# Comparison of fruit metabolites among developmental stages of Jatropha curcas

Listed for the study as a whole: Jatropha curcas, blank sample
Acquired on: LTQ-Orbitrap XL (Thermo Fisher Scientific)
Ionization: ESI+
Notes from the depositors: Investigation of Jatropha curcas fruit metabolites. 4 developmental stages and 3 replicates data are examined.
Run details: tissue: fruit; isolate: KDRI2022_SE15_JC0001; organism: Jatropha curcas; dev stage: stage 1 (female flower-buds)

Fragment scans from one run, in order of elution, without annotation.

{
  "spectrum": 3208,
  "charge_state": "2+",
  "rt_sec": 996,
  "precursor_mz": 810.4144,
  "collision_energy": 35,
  "data": {"666.1701": 1618,"679.8340": 2590,"680.4933": 4487,"722.6982": 1301,"723.5008": 477,"736.6616": 9999,"737.5446": 1990,"788.2285": 1595,"793.3510": 532,"802.0692": 6113,"802.9702": 598,"1065.3893": 662,"1066.5090": 701,"1164.4729": 1898,"1165.4395": 1448,"1166.4524": 490,"1221.4672": 666,"1222.4626": 887}
}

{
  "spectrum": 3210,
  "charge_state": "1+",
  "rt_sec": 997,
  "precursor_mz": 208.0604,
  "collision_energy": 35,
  "data": {"162.0527": 2411,"163.0719": 239,"189.9739": 9999,"190.9762": 956}
}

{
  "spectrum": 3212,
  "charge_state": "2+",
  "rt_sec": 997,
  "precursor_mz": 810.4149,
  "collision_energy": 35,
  "data": {"665.8746": 911,"666.5907": 661,"680.0359": 4748,"681.0278": 1224,"722.3123": 685,"723.1257": 964,"736.5723": 9999,"737.5475": 1744,"788.0490": 1622,"789.0164": 370,"793.1415": 452,"801.8533": 1346,"1065.4832": 808,"1164.4313": 1759,"1165.4879": 1050,"1166.5244": 539,"1221.4589": 648,"1222.5126": 510}
}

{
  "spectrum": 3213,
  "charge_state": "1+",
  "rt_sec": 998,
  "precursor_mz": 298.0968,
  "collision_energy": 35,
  "data": {"97.0328": 139,"116.0943": 356,"136.0265": 9999,"137.1310": 595,"145.0581": 186,"162.9932": 587,"252.0570": 173,"256.1063": 133,"269.9825": 197,"279.1416": 749,"280.0847": 254,"281.1266": 107}
}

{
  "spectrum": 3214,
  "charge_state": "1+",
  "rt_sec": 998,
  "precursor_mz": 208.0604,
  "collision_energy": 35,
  "data": {"162.0629": 191,"163.1400": 1803,"190.9612": 9999}
}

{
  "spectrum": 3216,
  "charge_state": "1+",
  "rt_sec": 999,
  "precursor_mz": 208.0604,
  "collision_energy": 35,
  "data": {"162.0428": 2507,"163.1094": 191,"189.9608": 9999,"191.0898": 934}
}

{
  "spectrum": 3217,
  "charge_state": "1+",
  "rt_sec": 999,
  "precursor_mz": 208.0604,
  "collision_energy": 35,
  "data": {"162.0746": 2444,"163.0827": 298,"189.9688": 9999,"190.9726": 1197}
}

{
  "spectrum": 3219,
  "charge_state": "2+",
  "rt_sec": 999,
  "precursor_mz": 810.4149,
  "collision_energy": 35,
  "data": {"665.8648": 1177,"666.6308": 1380,"680.0400": 8383,"681.0453": 1649,"722.3940": 1131,"723.0858": 1394,"727.8786": 965,"736.3818": 9779,"737.1321": 9999,"787.8386": 1446,"788.5805": 1219,"793.1966": 1029,"801.7245": 2337,"1065.4291": 1304,"1164.4213": 3269,"1165.5430": 1833,"1221.5706": 1535,"1222.5486": 823}
}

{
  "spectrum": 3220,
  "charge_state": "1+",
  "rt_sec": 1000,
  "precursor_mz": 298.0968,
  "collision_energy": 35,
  "data": {"97.0820": 117,"136.0341": 9999,"145.0362": 197,"163.0771": 508,"252.0416": 282,"269.9968": 443,"279.3156": 215,"280.1479": 276}
}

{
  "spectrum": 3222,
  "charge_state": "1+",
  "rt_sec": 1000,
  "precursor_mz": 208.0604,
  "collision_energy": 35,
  "data": {"162.0734": 2282,"163.0517": 234,"190.0203": 9999,"191.0263": 862}
}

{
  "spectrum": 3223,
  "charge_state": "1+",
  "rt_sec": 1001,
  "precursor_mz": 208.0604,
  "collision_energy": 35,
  "data": {"162.0415": 2341,"163.0385": 264,"189.9913": 9999,"191.0296": 1138}
}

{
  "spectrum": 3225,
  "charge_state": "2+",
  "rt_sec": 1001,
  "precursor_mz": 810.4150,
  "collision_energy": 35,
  "data": {"665.7787": 665,"666.5753": 840,"679.7866": 2746,"680.4586": 2942,"722.3504": 599,"723.0660": 639,"736.5850": 9999,"737.5014": 1691,"787.9175": 782,"788.5683": 908,"793.6430": 474,"802.0129": 1025,"994.4163": 445,"1065.4182": 852,"1164.4851": 1942,"1165.4860": 1095,"1221.4412": 714,"1222.4756": 541}
}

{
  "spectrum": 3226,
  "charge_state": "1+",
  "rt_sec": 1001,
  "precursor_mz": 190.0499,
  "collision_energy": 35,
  "data": {"162.2066": 9999}
}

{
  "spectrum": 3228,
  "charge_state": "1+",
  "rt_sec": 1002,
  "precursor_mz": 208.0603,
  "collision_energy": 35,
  "data": {"162.0698": 2350,"163.1153": 208,"189.9726": 9999,"191.0391": 922}
}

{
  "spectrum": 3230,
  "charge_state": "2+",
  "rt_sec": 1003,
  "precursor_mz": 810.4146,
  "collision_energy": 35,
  "data": {"665.8487": 1384,"666.6906": 895,"680.0616": 7607,"681.0165": 1781,"722.6033": 1916,"736.3575": 9999,"737.0748": 9174,"787.7805": 1128,"788.5778": 1675,"793.2249": 1005,"801.7800": 2325,"1065.4285": 1490,"1066.4454": 825,"1164.4625": 3054,"1165.5132": 2124,"1166.4409": 829,"1221.5051": 1254,"1222.5496": 960}
}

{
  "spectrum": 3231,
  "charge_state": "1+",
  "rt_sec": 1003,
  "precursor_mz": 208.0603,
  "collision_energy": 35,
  "data": {"162.1154": 2438,"163.0868": 244,"189.9921": 9999,"190.9854": 1205}
}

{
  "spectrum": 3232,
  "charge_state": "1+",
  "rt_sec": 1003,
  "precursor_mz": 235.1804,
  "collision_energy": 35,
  "data": {"86.0401": 9999,"87.1097": 5078,"151.1154": 1034,"166.0430": 8515,"218.0779": 265,"221.1362": 371}
}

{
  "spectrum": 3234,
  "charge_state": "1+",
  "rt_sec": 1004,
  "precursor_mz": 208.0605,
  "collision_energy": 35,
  "data": {"162.0692": 2372,"163.0436": 231,"189.9869": 9999,"190.9608": 942}
}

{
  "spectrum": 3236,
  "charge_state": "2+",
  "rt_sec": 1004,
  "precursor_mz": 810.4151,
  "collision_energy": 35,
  "data": {"666.0402": 1354,"679.7979": 2680,"680.5207": 3296,"681.4948": 424,"722.6868": 1354,"736.5972": 9999,"737.5985": 1728,"787.7975": 901,"788.5319": 1052,"793.6134": 504,"801.7995": 1201,"994.4487": 535,"1065.4355": 853,"1066.4139": 487,"1164.4585": 1930,"1165.4880": 1291,"1221.4436": 807,"1222.5608": 441}
}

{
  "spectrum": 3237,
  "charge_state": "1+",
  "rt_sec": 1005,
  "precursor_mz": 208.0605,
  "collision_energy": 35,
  "data": {"162.0945": 2372,"163.0948": 239,"190.0153": 9999,"191.0274": 1053}
}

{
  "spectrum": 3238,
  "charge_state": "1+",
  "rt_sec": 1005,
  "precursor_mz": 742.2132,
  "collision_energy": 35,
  "data": {"311.0979": 755,"329.0405": 1136,"449.1446": 236,"458.0706": 3318,"467.1038": 492,"491.0751": 224,"559.2260": 321,"576.9974": 391,"595.9876": 9999,"604.2318": 335,"613.0291": 561,"620.0829": 1086,"638.0565": 198,"662.0750": 579,"670.2254": 212,"688.0352": 1085,"706.0380": 2497,"724.0756": 852}
}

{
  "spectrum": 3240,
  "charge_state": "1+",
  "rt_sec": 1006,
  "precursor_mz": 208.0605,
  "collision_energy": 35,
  "data": {"162.0630": 2486,"163.1723": 207,"190.0074": 9999,"191.0967": 817}
}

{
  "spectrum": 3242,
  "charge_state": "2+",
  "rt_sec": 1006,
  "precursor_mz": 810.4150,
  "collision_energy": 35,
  "data": {"665.7872": 1428,"666.5855": 1311,"679.8933": 5302,"680.6396": 5073,"722.6169": 2129,"736.3511": 9999,"737.1227": 9477,"788.0215": 2452,"793.4020": 1251,"801.7687": 2306,"994.3300": 688,"1065.4146": 1489,"1066.4608": 990,"1164.4832": 2986,"1165.5265": 1666,"1166.5288": 710,"1221.4872": 1317,"1222.5431": 854}
}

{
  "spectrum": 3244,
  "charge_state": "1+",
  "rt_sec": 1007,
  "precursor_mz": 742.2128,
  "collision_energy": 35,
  "data": {"311.1445": 596,"329.1793": 1126,"449.1276": 299,"458.1314": 3393,"467.1675": 497,"491.1545": 283,"559.0694": 307,"577.0491": 325,"595.9623": 9999,"604.0829": 409,"613.0236": 734,"620.0834": 1044,"638.1596": 262,"662.0451": 572,"670.1124": 236,"688.1902": 993,"706.0457": 2705,"724.1766": 744}
}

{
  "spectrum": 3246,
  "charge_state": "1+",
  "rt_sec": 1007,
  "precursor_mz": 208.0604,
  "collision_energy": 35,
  "data": {"162.0912": 2157,"163.0940": 254,"166.8818": 184,"189.9745": 9999,"191.0861": 1072}
}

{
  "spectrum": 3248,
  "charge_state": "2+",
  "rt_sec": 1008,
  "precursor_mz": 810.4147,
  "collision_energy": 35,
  "data": {"666.0359": 2361,"680.0320": 8549,"681.0770": 1771,"722.6100": 2070,"727.9100": 804,"736.3460": 9999,"737.0384": 8905,"737.8894": 881,"787.7939": 1595,"788.5822": 1452,"793.3306": 799,"801.7663": 2185,"1065.3713": 1267,"1066.4248": 800,"1164.4875": 2851,"1165.5403": 1957,"1221.5438": 1226,"1222.5238": 951}
}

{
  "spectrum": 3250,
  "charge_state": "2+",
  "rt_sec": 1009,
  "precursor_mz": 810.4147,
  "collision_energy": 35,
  "data": {"665.8676": 840,"666.5628": 1199,"680.1815": 7231,"681.1701": 925,"722.6988": 1593,"736.2599": 3923,"737.0221": 9999,"788.2907": 1722,"793.5446": 644,"801.7914": 4069,"802.4937": 4238,"1065.3079": 948,"1066.4701": 815,"1164.5148": 2364,"1165.5271": 1761,"1166.4741": 768,"1221.4363": 820,"1222.4744": 794}
}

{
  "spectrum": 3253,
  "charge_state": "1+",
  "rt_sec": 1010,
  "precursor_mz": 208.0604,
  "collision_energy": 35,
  "data": {"133.1378": 147,"151.1410": 202,"162.0587": 2318,"163.1013": 314,"166.9679": 470,"185.0182": 187,"190.0029": 9999,"191.0040": 1141}
}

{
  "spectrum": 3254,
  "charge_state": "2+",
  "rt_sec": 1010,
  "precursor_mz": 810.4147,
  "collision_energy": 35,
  "data": {"666.0505": 1855,"666.9394": 698,"680.0775": 7890,"681.1492": 1634,"722.5621": 1916,"736.3217": 9062,"737.0258": 9999,"738.1029": 963,"788.0472": 2707,"793.3268": 1136,"801.4086": 929,"802.0585": 4904,"1065.4749": 1218,"1164.5375": 2942,"1165.4783": 1556,"1166.4803": 795,"1221.4058": 1248,"1222.5956": 882}
}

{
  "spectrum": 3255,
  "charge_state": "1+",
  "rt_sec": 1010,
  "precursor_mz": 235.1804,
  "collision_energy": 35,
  "data": {"86.0757": 9018,"87.0734": 5366,"151.0215": 1213,"166.1685": 9999,"218.1409": 184,"221.1170": 295}
}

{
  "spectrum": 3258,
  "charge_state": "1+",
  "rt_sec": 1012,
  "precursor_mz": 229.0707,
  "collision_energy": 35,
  "data": {"127.0960": 257,"167.1554": 111,"169.1261": 143,"192.9734": 4548,"194.0853": 276,"210.9464": 9999,"212.0023": 622}
}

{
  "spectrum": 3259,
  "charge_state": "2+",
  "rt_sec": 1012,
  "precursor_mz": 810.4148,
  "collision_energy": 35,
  "data": {"665.9069": 1172,"666.5119": 991,"679.8962": 4751,"680.5308": 4065,"681.5248": 671,"722.6432": 1682,"736.3734": 9252,"737.1332": 9999,"788.1104": 2261,"789.0266": 662,"793.6415": 961,"801.7653": 3813,"802.5668": 888,"1065.4491": 1372,"1164.4858": 2968,"1165.5708": 1838,"1221.4771": 1153,"1222.5609": 784}
}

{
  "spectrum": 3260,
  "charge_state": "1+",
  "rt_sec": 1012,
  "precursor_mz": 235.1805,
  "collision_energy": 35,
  "data": {"86.0823": 9999,"87.1110": 5009,"151.1177": 1044,"166.1096": 9589,"208.2185": 114,"218.1062": 211,"221.2294": 330}
}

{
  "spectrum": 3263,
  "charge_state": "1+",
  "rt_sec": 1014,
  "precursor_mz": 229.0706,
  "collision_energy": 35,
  "data": {"127.0526": 262,"169.1480": 128,"187.0871": 111,"193.0146": 4641,"194.0157": 242,"210.9865": 9999,"212.0343": 528}
}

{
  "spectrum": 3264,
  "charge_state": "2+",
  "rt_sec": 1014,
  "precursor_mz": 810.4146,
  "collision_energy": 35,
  "data": {"666.1572": 1317,"680.0499": 4624,"681.0472": 1192,"722.6368": 1023,"727.8972": 451,"736.5814": 9999,"737.5463": 1732,"788.0811": 1525,"789.0172": 432,"793.2784": 637,"801.7209": 1366,"994.4028": 417,"1065.4617": 826,"1066.4700": 496,"1164.4318": 2004,"1165.4418": 951,"1221.5179": 743,"1222.6113": 604}
}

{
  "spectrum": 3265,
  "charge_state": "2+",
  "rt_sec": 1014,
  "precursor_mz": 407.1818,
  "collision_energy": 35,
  "data": {"120.1390": 106,"136.1171": 114,"147.1550": 168,"165.0282": 881,"182.0728": 537,"286.1553": 162,"316.6324": 289,"374.1662": 138,"375.5501": 234,"384.3731": 9999,"389.3159": 112,"396.2773": 206,"398.5662": 737,"399.2524": 214,"513.1552": 109,"632.1749": 2478,"633.1712": 541,"694.1336": 191}
}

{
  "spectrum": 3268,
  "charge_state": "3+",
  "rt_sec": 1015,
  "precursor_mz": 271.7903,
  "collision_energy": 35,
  "data": {"182.0226": 101,"229.1060": 183,"250.8065": 104,"252.2951": 182,"253.1277": 167,"256.6830": 9999,"310.8289": 104,"333.8462": 281}
}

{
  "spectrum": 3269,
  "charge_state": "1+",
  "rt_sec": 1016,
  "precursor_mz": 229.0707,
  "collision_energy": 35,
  "data": {"126.9985": 205,"167.1286": 115,"169.1618": 143,"187.0178": 175,"193.0067": 4548,"194.1314": 217,"200.1734": 115,"209.2415": 106,"210.9753": 9999,"211.9719": 585}
}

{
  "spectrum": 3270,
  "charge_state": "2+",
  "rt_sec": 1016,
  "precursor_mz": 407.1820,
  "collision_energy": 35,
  "data": {"136.0399": 155,"147.0185": 179,"165.0279": 912,"182.0832": 690,"286.1786": 188,"316.7690": 258,"374.0763": 186,"375.6553": 351,"384.3328": 9999,"389.0960": 218,"396.3002": 234,"398.5555": 981,"399.1956": 182,"513.2582": 119,"557.2643": 141,"632.1651": 2932,"633.2354": 702,"694.1744": 237}
}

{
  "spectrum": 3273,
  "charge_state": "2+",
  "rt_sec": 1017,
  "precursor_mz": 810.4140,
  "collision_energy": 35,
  "data": {"666.0725": 1112,"679.7957": 2479,"680.5739": 3530,"722.6088": 1255,"723.5976": 393,"727.7878": 386,"736.5963": 9999,"737.6055": 1622,"787.8831": 1200,"788.7322": 973,"793.1492": 695,"801.7503": 1308,"1065.4397": 846,"1164.4707": 2272,"1165.5533": 1230,"1166.5459": 438,"1221.5310": 859,"1222.5869": 548}
}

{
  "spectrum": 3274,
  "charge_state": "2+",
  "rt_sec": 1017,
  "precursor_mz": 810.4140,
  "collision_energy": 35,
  "data": {"666.0866": 1138,"679.8274": 2837,"680.4956": 2968,"681.5220": 451,"722.5316": 959,"727.9147": 609,"736.5880": 9999,"737.5422": 2292,"787.7177": 677,"788.3698": 1213,"802.0752": 3081,"994.4313": 530,"1065.4585": 759,"1164.4291": 1907,"1165.4692": 1111,"1166.3746": 459,"1221.4714": 687,"1222.5314": 521}
}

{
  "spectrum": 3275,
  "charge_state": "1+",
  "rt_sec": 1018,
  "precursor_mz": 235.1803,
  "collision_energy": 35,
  "data": {"86.0448": 9999,"151.0363": 103,"166.0952": 1338,"218.1019": 109,"219.0506": 104}
}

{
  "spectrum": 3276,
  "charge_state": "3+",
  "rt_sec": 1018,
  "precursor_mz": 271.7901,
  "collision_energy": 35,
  "data": {"120.0790": 109,"229.1022": 253,"252.3049": 111,"253.1853": 334,"256.6191": 9999,"257.4373": 134,"258.3614": 112,"333.6695": 240}
}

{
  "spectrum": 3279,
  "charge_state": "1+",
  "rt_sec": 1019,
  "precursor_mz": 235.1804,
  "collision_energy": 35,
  "data": {"86.0932": 9999,"87.1206": 590,"151.0634": 133,"166.1124": 1694,"167.1931": 119}
}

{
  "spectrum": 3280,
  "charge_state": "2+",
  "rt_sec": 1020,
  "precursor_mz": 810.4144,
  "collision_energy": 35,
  "data": {"666.0792": 1202,"680.1233": 5239,"681.1924": 1008,"722.6307": 1085,"736.6225": 9999,"737.5751": 1716,"788.0711": 1608,"789.0693": 388,"793.2477": 438,"801.9507": 3015,"994.3386": 394,"1065.4377": 711,"1066.4415": 487,"1164.5160": 1903,"1165.5298": 1069,"1166.5088": 441,"1221.5593": 694,"1222.5896": 561}
}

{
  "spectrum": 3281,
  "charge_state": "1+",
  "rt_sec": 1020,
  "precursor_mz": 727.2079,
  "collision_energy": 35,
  "data": {"589.1718": 114,"607.0287": 978,"613.0452": 171,"619.0587": 1102,"631.2077": 767,"643.0944": 776,"655.1940": 245,"661.0850": 1816,"673.1644": 651,"691.0657": 2160,"709.0204": 9999}
}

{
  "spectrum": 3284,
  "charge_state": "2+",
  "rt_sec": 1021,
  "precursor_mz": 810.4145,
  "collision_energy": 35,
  "data": {"666.0955": 2153,"680.0822": 8808,"681.0159": 1875,"722.5946": 2219,"736.3260": 9999,"737.0604": 9535,"737.9969": 992,"787.7888": 1472,"788.4890": 1504,"793.1146": 861,"801.8133": 4753,"802.5251": 1212,"1065.4023": 1423,"1164.4255": 3322,"1165.5056": 1852,"1166.5828": 804,"1221.4906": 1117,"1222.6055": 1009}
}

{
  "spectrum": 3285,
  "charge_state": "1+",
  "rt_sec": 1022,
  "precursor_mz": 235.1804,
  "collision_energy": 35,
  "data": {"86.0401": 9999,"87.0470": 685,"151.0246": 179,"166.1468": 2107,"191.1507": 171,"218.1551": 187}
}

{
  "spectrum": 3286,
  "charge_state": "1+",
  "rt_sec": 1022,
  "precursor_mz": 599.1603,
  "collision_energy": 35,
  "data": {"461.0706": 451,"473.1100": 184,"478.9968": 291,"491.0633": 276,"527.1593": 191,"545.1263": 723,"563.0343": 5312,"581.0587": 9999}
}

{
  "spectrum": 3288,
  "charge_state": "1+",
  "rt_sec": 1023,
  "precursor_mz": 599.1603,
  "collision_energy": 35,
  "data": {"447.1228": 101,"461.1254": 405,"473.1996": 144,"478.9645": 414,"491.1012": 208,"527.0071": 203,"545.0691": 503,"563.0784": 5019,"581.0850": 9999}
}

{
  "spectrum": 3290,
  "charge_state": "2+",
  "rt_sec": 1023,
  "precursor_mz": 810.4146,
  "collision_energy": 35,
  "data": {"666.1058": 1360,"680.0888": 4829,"681.0792": 1058,"722.6750": 1221,"727.8420": 444,"736.6061": 9999,"737.5694": 1534,"788.0765": 1355,"788.9064": 440,"793.0926": 480,"801.9520": 1023,"994.4402": 363,"1065.4453": 731,"1066.5603": 463,"1164.5269": 1546,"1165.4960": 1005,"1221.5389": 842,"1222.5073": 437}
}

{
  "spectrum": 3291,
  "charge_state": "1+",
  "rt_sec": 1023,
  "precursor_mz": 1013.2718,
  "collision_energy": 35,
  "data": {"289.1908": 638,"409.0247": 933,"417.0246": 482,"427.0417": 699,"435.0304": 2008,"559.0558": 597,"576.9784": 2602,"578.3416": 459,"579.0220": 1693,"697.0129": 483,"704.9749": 552,"722.4460": 488,"723.0713": 1417,"724.9121": 9999,"843.0198": 785,"845.0721": 958,"860.9709": 1579,"866.9358": 4663}
}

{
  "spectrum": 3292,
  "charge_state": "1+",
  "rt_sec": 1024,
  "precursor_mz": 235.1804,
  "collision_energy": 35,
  "data": {"86.0792": 9999,"87.0428": 5454,"151.0127": 1131,"166.0615": 8070,"218.0884": 147,"219.1552": 115,"221.0931": 303}
}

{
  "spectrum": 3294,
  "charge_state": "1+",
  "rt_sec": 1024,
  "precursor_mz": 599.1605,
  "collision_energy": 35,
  "data": {"461.1588": 348,"473.1234": 104,"478.9719": 379,"491.0853": 226,"527.1259": 141,"545.0639": 443,"563.1158": 4985,"581.0810": 9999}
}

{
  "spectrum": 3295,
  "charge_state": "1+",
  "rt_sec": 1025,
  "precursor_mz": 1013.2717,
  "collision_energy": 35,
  "data": {"409.0705": 1042,"417.1412": 644,"426.9905": 633,"434.9760": 2507,"555.0101": 632,"558.9680": 809,"576.8739": 3110,"578.9917": 2500,"704.9457": 738,"707.0414": 615,"714.9725": 635,"723.0012": 1629,"724.3149": 1517,"724.9573": 9999,"843.0664": 1048,"845.0391": 1277,"860.9487": 1936,"866.9158": 4887}
}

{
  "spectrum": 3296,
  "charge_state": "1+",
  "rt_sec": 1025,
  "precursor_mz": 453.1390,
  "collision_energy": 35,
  "data": {"139.0290": 409,"163.0958": 327,"205.0414": 383,"249.1447": 680,"267.0421": 3022,"285.0801": 9999,"289.1817": 544,"301.1680": 1147,"307.0454": 2307,"313.0887": 1077,"331.0984": 1361,"348.9969": 797,"354.9575": 575,"373.0825": 1535,"381.0348": 432,"399.1125": 1176,"417.0259": 2246,"434.9807": 4836}
}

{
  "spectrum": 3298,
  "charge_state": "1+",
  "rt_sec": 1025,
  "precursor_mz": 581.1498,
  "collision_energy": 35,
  "data": {"341.1672": 305,"395.1650": 957,"407.2222": 507,"425.1981": 3354,"431.1630": 305,"443.1356": 8920,"449.1710": 319,"461.0587": 2303,"467.2236": 369,"473.1218": 1374,"485.2153": 540,"491.0927": 887,"497.1213": 4226,"509.0539": 770,"515.0880": 3283,"527.1078": 7651,"545.0837": 5888,"563.0363": 9999}
}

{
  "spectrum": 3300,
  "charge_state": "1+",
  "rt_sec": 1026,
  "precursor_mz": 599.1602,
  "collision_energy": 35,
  "data": {"461.1581": 376,"473.1582": 154,"479.0076": 344,"491.0860": 218,"526.9991": 139,"545.0917": 502,"563.0720": 5136,"581.0016": 9999}
}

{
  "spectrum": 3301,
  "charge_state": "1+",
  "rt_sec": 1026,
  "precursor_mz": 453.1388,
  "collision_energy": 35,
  "data": {"139.0515": 550,"163.1398": 365,"249.0406": 716,"267.1526": 3200,"285.1164": 9999,"289.0680": 524,"301.1083": 1266,"307.0927": 2079,"309.1093": 444,"313.1073": 1044,"331.0110": 1385,"349.1127": 856,"355.1079": 546,"372.9917": 1778,"381.1145": 495,"399.0407": 1327,"417.1772": 2007,"435.0238": 5122}
}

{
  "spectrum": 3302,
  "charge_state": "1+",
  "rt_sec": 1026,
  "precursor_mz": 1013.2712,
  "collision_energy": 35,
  "data": {"289.0390": 487,"409.1026": 898,"427.1236": 445,"435.0082": 1949,"558.9744": 514,"576.9259": 2445,"578.4761": 547,"579.0808": 1572,"697.1245": 448,"704.9102": 545,"707.0480": 637,"714.8764": 586,"722.9534": 1632,"724.9120": 9999,"842.9591": 818,"845.0913": 1035,"861.0876": 1393,"866.9824": 4231}
}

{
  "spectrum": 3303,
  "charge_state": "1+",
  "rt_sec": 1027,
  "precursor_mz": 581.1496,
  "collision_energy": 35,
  "data": {"395.1044": 662,"425.1362": 2208,"426.1379": 603,"443.0622": 6440,"444.0932": 1686,"461.0565": 2010,"473.0890": 1067,"491.0247": 759,"497.1414": 3103,"498.1266": 835,"515.1326": 2483,"516.1476": 597,"527.1400": 6035,"528.0474": 1594,"545.0614": 4848,"546.0690": 1207,"563.0343": 9999,"564.1097": 1720}
}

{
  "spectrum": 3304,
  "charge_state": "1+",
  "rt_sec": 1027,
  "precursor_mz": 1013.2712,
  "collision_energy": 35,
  "data": {"409.1360": 994,"433.1902": 983,"576.9567": 2605,"579.0027": 2184,"580.1696": 922,"705.0628": 1194,"706.9422": 1266,"722.9796": 2798,"724.2765": 2871,"725.0200": 6337,"725.9629": 2125,"843.0798": 991,"844.0760": 1265,"845.1421": 1444,"861.0050": 2127,"866.9083": 9999,"867.9733": 5380,"994.5364": 912}
}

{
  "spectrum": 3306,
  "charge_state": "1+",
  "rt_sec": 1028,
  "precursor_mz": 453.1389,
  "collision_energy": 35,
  "data": {"139.0772": 401,"205.0652": 401,"249.0724": 729,"267.0447": 3139,"285.0274": 9999,"288.9948": 489,"301.0965": 1130,"307.1112": 2096,"313.0968": 976,"331.0363": 1300,"349.0460": 897,"355.0226": 548,"373.0602": 1376,"381.1030": 442,"399.1719": 1175,"417.0271": 2286,"434.4339": 607,"435.0381": 4021}
}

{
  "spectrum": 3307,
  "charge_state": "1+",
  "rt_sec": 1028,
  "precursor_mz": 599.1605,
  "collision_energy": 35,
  "data": {"461.1052": 363,"473.2028": 146,"479.0939": 345,"491.0694": 207,"527.0524": 174,"545.1413": 554,"563.0646": 5048,"581.0703": 9999}
}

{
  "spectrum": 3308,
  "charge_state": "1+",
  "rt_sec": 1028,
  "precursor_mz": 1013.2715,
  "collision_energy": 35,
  "data": {"289.0371": 726,"409.0645": 688,"417.0831": 545,"427.0483": 609,"434.9749": 1975,"558.9427": 659,"576.9003": 2651,"578.9019": 2065,"704.8848": 579,"707.0060": 495,"715.0868": 509,"722.8748": 1714,"724.8957": 9999,"843.0085": 833,"845.1049": 961,"861.0374": 1788,"866.8711": 4221,"868.0237": 491}
}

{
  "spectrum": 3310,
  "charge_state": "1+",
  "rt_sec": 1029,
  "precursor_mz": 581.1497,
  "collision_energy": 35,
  "data": {"341.0965": 229,"395.1385": 904,"407.1336": 505,"425.1304": 3217,"431.1791": 236,"443.0711": 9311,"449.1747": 332,"461.1382": 2445,"467.1716": 300,"473.1066": 1482,"485.1878": 532,"491.0700": 910,"497.1998": 4340,"509.1713": 792,"515.0845": 3369,"527.1074": 8012,"545.1099": 6108,"563.0455": 9999}
}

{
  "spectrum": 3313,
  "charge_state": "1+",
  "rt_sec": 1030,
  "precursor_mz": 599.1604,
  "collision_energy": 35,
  "data": {"461.0929": 401,"473.0966": 140,"478.9946": 400,"490.9368": 198,"527.0364": 173,"545.0858": 498,"563.0754": 5019,"581.0108": 9999}
}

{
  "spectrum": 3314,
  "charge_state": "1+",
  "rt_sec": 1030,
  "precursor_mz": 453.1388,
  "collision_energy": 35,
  "data": {"139.0676": 514,"163.0350": 358,"249.1349": 635,"267.1013": 2944,"285.0786": 9999,"289.0549": 511,"301.1685": 1255,"307.0534": 2170,"309.2148": 428,"313.0740": 967,"331.0667": 1276,"349.1377": 876,"355.0912": 608,"373.0139": 1560,"381.1334": 425,"399.1287": 1318,"416.9517": 2326,"434.9659": 4660}
}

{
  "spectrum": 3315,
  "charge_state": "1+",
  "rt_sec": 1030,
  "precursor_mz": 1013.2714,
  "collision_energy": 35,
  "data": {"289.0401": 692,"409.1378": 981,"427.0719": 679,"434.9660": 2313,"559.1266": 747,"576.9036": 3366,"578.9768": 2278,"704.8760": 765,"707.0586": 675,"714.9198": 843,"722.9379": 1678,"724.4270": 2654,"725.0464": 9999,"843.0470": 923,"845.0990": 995,"861.0140": 1824,"866.8916": 5385,"867.8925": 704}
}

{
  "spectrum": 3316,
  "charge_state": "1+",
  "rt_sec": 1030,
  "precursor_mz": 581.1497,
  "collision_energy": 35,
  "data": {"341.1411": 303,"395.1265": 1014,"407.2093": 604,"419.1996": 272,"425.1168": 3193,"443.1224": 9403,"449.1848": 331,"461.0513": 2697,"467.2300": 308,"473.1460": 1452,"485.1530": 519,"491.0796": 895,"497.1553": 4665,"509.1684": 845,"515.1153": 3195,"527.1285": 8027,"545.1115": 5908,"563.0510": 9999}
}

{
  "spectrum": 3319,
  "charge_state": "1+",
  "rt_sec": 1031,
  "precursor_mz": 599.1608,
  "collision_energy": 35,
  "data": {"447.1417": 121,"461.1677": 357,"473.1385": 139,"479.0771": 324,"491.1378": 205,"527.0522": 174,"545.0982": 530,"563.0231": 5048,"581.0552": 9999}
}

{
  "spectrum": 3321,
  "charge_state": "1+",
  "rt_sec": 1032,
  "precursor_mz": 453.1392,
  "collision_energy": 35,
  "data": {"139.0577": 589,"205.0481": 513,"249.0487": 759,"267.1418": 3235,"285.0784": 9999,"289.0455": 514,"301.0756": 1313,"307.0423": 2215,"309.0668": 395,"313.0633": 908,"331.1066": 1420,"349.0948": 894,"355.0027": 537,"373.0528": 1666,"381.0816": 487,"399.1424": 1137,"417.0356": 2334,"434.9535": 4877}
}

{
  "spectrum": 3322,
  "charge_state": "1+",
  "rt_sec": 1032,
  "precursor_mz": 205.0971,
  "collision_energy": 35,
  "data": {"189.0050": 9999}
}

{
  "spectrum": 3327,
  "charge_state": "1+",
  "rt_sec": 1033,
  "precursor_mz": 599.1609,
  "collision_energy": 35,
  "data": {"447.0771": 100,"461.1318": 341,"473.2076": 123,"478.9630": 321,"491.1151": 169,"527.2017": 115,"545.0452": 508,"563.0272": 4846,"581.0639": 9999}
}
